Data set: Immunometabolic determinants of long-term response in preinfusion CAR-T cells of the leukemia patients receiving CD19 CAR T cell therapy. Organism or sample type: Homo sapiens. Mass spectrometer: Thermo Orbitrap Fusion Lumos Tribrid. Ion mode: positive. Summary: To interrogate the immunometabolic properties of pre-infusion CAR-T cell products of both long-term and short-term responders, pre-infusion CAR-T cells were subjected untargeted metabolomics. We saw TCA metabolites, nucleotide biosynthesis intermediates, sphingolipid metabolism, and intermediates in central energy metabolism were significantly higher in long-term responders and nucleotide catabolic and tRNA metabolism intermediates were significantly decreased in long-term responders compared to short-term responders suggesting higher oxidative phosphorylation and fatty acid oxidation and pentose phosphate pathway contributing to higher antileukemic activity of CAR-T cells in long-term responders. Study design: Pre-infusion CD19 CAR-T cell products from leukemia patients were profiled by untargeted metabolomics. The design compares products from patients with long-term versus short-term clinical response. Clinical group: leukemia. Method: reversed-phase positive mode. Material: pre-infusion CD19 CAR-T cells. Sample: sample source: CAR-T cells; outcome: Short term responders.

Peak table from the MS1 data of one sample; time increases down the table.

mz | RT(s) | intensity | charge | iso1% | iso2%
731.491 | 657 | 2.0e5 | - | - | -
930.743 | 657 | 1.9e5 | - | - | -
893.720 | 657 | 1.9e5 | - | - | -
948.708 | 657 | 1.8e5 | - | - | -
799.642 | 657 | 1.7e5 | - | - | -
939.761 | 657 | 1.7e5 | - | - | -
911.730 | 657 | 1.6e5 | - | - | -
1058.916 | 657 | 1.5e5 | - | - | -
726.625 | 657 | 1.5e5 | - | - | -
771.611 | 657 | 1.5e5 | - | - | -
904.762 | 657 | 1.5e5 | - | - | -
884.681 | 657 | 1.4e5 | - | - | -
200.093 | 658 | 6.3e5 | - | - | -
152.082 | 658 | 4.2e5 | - | - | -
120.056 | 658 | 4.2e5 | - | - | -
553.390 | 658 | 3.9e5 | - | - | -
214.109 | 658 | 3.3e5 | - | - | -
187.098 | 658 | 3.2e5 | - | - | -
135.079 | 658 | 3.1e5 | - | - | -
173.082 | 658 | 3.0e5 | - | - | -
159.066 | 658 | 2.4e5 | - | - | -
177.077 | 658 | 2.4e5 | - | - | -
147.067 | 658 | 2.3e5 | - | - | -
191.093 | 658 | 2.1e5 | - | - | -
160.074 | 658 | 1.8e5 | - | - | -
227.104 | 658 | 1.7e5 | - | - | -
186.077 | 658 | 1.7e5 | - | - | -
146.071 | 658 | 1.5e5 | - | - | -
951.221 | 658 | 1.5e5 | - | - | -
721.508 | 658 | 8.9e5 | 1 | 48 | -
383.205 | 658 | 1.6e5 | - | - | -
329.157 | 658 | 1.5e5 | - | - | -
123.079 | 659 | 1.1e6 | - | - | -
1343.929 | 659 | 1.8e5 | - | - | -
793.528 | 659 | 4.4e5 | 1 | 66 | -
1210.812 | 659 | 3.6e5 | 1 | 83 | 30
747.523 | 659 | 2.7e5 | - | - | -
121.076 | 659 | 2.5e5 | - | - | -
178.287 | 659 | 1.8e5 | - | - | -
124.052 | 660 | 4.6e5 | - | - | -
284.295 | 660 | 3.9e5 | - | - | -
135.079 | 663 | 3.3e5 | - | - | -
214.109 | 664 | 2.3e5 | - | - | -
162.090 | 664 | 1.7e5 | - | - | -
208.119 | 664 | 1.4e5 | - | - | -
124.052 | 664 | 5.0e5 | - | - | -
244.246 | 664 | 3.2e5 | - | - | -
181.134 | 664 | 1.6e5 | - | - | -
200.201 | 664 | 1.5e5 | - | - | -
630.619 | 664 | 1.4e5 | - | - | -
147.067 | 665 | 2.8e5 | - | - | -
124.090 | 665 | 2.5e5 | - | - | -
149.095 | 665 | 2.4e5 | - | - | -
241.120 | 665 | 1.8e5 | - | - | -
176.106 | 665 | 1.6e5 | - | - | -
178.134 | 665 | 1.4e5 | - | - | -
178.283 | 666 | 4.5e5 | - | - | -
108.056 | 666 | 2.2e5 | - | - | -
193.108 | 666 | 1.8e5 | - | - | -
934.640 | 666 | 5.1e5 | 1 | 61 | -
815.700 | 666 | 1.5e5 | - | - | -
903.726 | 666 | 1.5e5 | - | - | -
336.326 | 667 | 6.9e5 | 1 | 22 | -
191.093 | 667 | 1.8e5 | - | - | -
174.077 | 667 | 1.6e5 | - | - | -
161.082 | 668 | 1.2e6 | - | - | -
137.082 | 668 | 8.5e5 | - | - | -
200.093 | 668 | 6.1e5 | - | - | -
167.093 | 668 | 5.5e5 | - | - | -
134.071 | 668 | 5.5e5 | - | - | -
165.077 | 668 | 4.7e5 | - | - | -
138.066 | 668 | 4.4e5 | - | - | -
139.074 | 668 | 3.8e5 | - | - | -
156.077 | 668 | 3.8e5 | - | - | -
181.109 | 668 | 3.6e5 | - | - | -
183.088 | 668 | 3.1e5 | - | - | -
352.340 | 668 | 3.0e5 | - | - | -
121.063 | 668 | 2.8e5 | - | - | -
173.082 | 668 | 2.8e5 | - | - | -
159.066 | 668 | 2.7e5 | - | - | -
936.821 | 668 | 1.8e5 | - | - | -
286.256 | 668 | 1.4e5 | - | - | -
146.071 | 668 | 1.4e5 | - | - | -
916.765 | 668 | 2.9e5 | - | - | -
929.741 | 668 | 2.5e5 | - | - | -
884.784 | 668 | 1.6e5 | - | - | -
178.286 | 670 | 6.8e5 | - | - | -
217.120 | 670 | 6.8e5 | - | - | -
853.726 | 670 | 1.5e5 | - | - | -
854.247 | 670 | 1.4e5 | - | - | -
128.118 | 671 | 8.8e5 | - | - | -
175.098 | 671 | 6.7e5 | - | - | -
167.129 | 671 | 3.9e5 | - | - | -
179.129 | 671 | 3.5e5 | - | - | -
140.118 | 671 | 3.2e5 | - | - | -
107.060 | 671 | 2.7e5 | - | - | -
155.129 | 671 | 2.4e5 | - | - | -
218.103 | 671 | 2.2e5 | - | - | -
194.140 | 671 | 1.9e5 | - | - | -
177.077 | 671 | 1.9e5 | - | - | -
160.074 | 671 | 1.7e5 | - | - | -
114.102 | 671 | 1.7e5 | - | - | -
181.145 | 671 | 1.6e5 | - | - | -
473.318 | 673 | 1.6e5 | - | - | -
111.079 | 674 | 1.4e5 | - | - | -
178.284 | 675 | 5.5e5 | - | - | -
124.092 | 675 | 1.9e5 | - | - | -
1015.755 | 676 | 4.9e5 | 1 | 68 | -
1000.287 | 676 | 4.7e5 | - | - | -
851.252 | 676 | 3.5e5 | - | - | -
879.817 | 676 | 3.3e5 | - | - | -
1059.920 | 676 | 1.9e5 | - | - | -
1072.307 | 676 | 1.8e5 | - | - | -
775.568 | 676 | 1.8e5 | - | - | -
1082.796 | 676 | 1.6e5 | - | - | -
1104.309 | 676 | 1.6e5 | - | - | -
181.122 | 676 | 1.5e5 | - | - | -
911.730 | 676 | 1.4e5 | - | - | -
124.052 | 678 | 3.4e5 | - | - | -
998.288 | 678 | 5.7e5 | 1 | 84 | -
704.213 | 678 | 4.4e5 | - | - | -
630.619 | 678 | 3.3e5 | - | - | -
632.634 | 678 | 3.3e5 | - | - | -
916.766 | 678 | 3.0e5 | - | - | -
1001.287 | 678 | 2.6e5 | 1 | 50 | -
214.253 | 678 | 2.1e5 | - | - | -
975.820 | 678 | 1.6e5 | - | - | -
588.447 | 679 | 1.4e5 | - | - | -
124.052 | 680 | 5.1e5 | - | - | -
115.123 | 680 | 8.0e5 | - | - | -
256.130 | 680 | 2.2e5 | - | - | -
160.074 | 680 | 1.6e5 | - | - | -
905.185 | 680 | 1.4e5 | - | - | -
202.088 | 681 | 1.9e5 | - | - | -
122.071 | 682 | 9.3e5 | - | - | -
115.050 | 682 | 2.4e5 | - | - | -
800.579 | 682 | 2.2e5 | - | - | -
918.811 | 682 | 1.9e5 | - | - | -
698.500 | 682 | 1.8e5 | - | - | -
951.222 | 682 | 1.7e5 | - | - | -
201.123 | 682 | 1.5e5 | - | - | -
200.061 | 682 | 1.4e5 | - | - | -
681.474 | 683 | 1.9e5 | 1 | 54 | -
124.052 | 684 | 4.5e5 | - | - | -
178.286 | 684 | 3.7e5 | - | - | -
881.756 | 686 | 4.0e5 | - | - | -
619.530 | 686 | 3.5e5 | 1 | 57 | -
593.514 | 686 | 3.1e5 | 1 | 38 | -
617.514 | 686 | 2.8e5 | - | - | -
493.389 | 686 | 2.4e5 | - | - | -
591.499 | 686 | 2.4e5 | - | - | -
941.778 | 686 | 2.1e5 | - | - | -
1102.942 | 686 | 1.8e5 | 1 | 71 | -
1148.326 | 686 | 1.7e5 | - | - | -
898.781 | 686 | 1.6e5 | - | - | -
939.761 | 686 | 1.6e5 | - | - | -
606.554 | 686 | 1.6e5 | - | - | -
703.575 | 686 | 1.5e5 | - | - | -
708.781 | 686 | 1.5e5 | - | - | -
862.787 | 686 | 1.4e5 | - | - | -
1149.072 | 686 | 1.4e5 | - | - | -
153.113 | 686 | 8.5e5 | - | - | -
128.118 | 686 | 6.5e5 | - | - | -
167.129 | 686 | 3.0e5 | - | - | -
140.118 | 686 | 2.3e5 | - | - | -
155.129 | 686 | 1.6e5 | - | - | -
195.088 | 688 | 2.0e5 | - | - | -
219.135 | 688 | 1.6e5 | - | - | -
144.077 | 688 | 1.5e5 | - | - | -
136.087 | 689 | 8.1e5 | - | - | -
401.342 | 690 | 7.2e5 | 1 | 33 | -
114.091 | 690 | 4.0e5 | - | - | -
124.052 | 691 | 4.3e5 | - | - | -
202.089 | 691 | 1.7e5 | - | - | -
1194.817 | 694 | 6.0e5 | 1 | 69 | 22
178.285 | 694 | 4.2e5 | - | - | -
760.221 | 694 | 3.2e5 | 1 | 43 | -
898.783 | 694 | 1.8e5 | - | - | -
993.236 | 694 | 1.4e5 | - | - | -
355.070 | 695 | 5.5e5 | - | - | -
758.222 | 695 | 5.0e5 | - | - | -
850.251 | 695 | 4.6e5 | - | - | -
759.223 | 695 | 4.0e5 | - | - | -
852.250 | 695 | 3.7e5 | - | - | -
778.231 | 695 | 3.6e5 | - | - | -
445.120 | 695 | 3.2e5 | - | - | -
777.233 | 695 | 3.0e5 | - | - | -
593.598 | 695 | 2.4e5 | - | - | -
895.734 | 695 | 1.7e5 | - | - | -
123.079 | 695 | 1.2e6 | - | - | -
179.093 | 695 | 7.9e5 | - | - | -
148.087 | 695 | 5.5e5 | - | - | -
200.093 | 695 | 5.4e5 | - | - | -
175.098 | 695 | 5.3e5 | - | - | -
134.071 | 695 | 5.0e5 | - | - | -
165.077 | 695 | 4.2e5 | - | - | -
121.063 | 695 | 3.9e5 | - | - | -
152.082 | 695 | 3.1e5 | - | - | -
129.066 | 695 | 2.6e5 | - | - | -
183.088 | 695 | 2.4e5 | - | - | -
